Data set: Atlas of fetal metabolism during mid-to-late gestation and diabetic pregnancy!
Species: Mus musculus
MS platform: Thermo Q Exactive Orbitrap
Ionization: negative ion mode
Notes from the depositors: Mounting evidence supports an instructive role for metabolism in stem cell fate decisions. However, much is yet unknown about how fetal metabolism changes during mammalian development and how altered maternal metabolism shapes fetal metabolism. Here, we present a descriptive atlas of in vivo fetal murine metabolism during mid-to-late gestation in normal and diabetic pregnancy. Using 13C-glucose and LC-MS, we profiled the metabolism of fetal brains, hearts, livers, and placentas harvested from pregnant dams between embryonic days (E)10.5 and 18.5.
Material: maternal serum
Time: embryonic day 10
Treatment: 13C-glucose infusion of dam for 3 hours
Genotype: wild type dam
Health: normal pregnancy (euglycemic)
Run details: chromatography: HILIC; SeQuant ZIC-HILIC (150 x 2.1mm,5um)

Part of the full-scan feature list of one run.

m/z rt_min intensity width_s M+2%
145.036 8.42 6.0e5 63 -
347.002 8.47 4.9e6 27 -
172.996 8.47 2.3e6 24 -
329.100 8.47 1.9e6 13 -
348.996 8.47 1.7e6 27 13
164.004 8.47 1.2e6 21 -
677.038 8.47 8.1e5 21 -
173.994 8.47 7.8e5 24 -
209.029 8.47 6.5e5 27 -
191.018 8.52 2.1e6 27 -
163.955 8.52 1.7e6 18 -
129.018 8.52 1.3e6 27 -
147.028 8.57 2.3e6 40 -
164.003 8.57 1.5e6 40 -
117.018 8.62 2.2e6 21 5
328.874 8.62 1.5e6 18 -
164.067 8.62 1.2e6 21 -
291.216 8.62 7.4e5 15 -
328.967 8.67 1.8e6 15 -
328.947 8.67 7.4e5 33 -
163.982 8.67 5.8e5 15 -
291.031 8.72 9.1e5 15 -
163.952 8.72 7.2e5 19 -
164.031 8.77 7.8e5 9 -
145.013 8.83 6.1e6 13 9
101.023 8.88 1.6e6 19 -
389.059 8.98 7.1e6 13 3
427.005 8.98 1.7e6 12 -
524.982 8.98 5.1e5 13 -
103.002 9.03 5.8e5 15 -
96.968 9.09 2.0e7 23 -
133.013 9.09 1.8e7 10 -
78.957 9.09 1.7e6 26 -
136.023 9.09 7.9e5 10 -
179.055 9.09 5.9e5 19 -
196.893 9.09 5.3e5 19 -
96.968 9.14 1.8e7 13 -
194.945 9.14 1.1e7 23 -
292.922 9.14 5.9e6 19 -
115.002 9.14 3.0e6 13 4
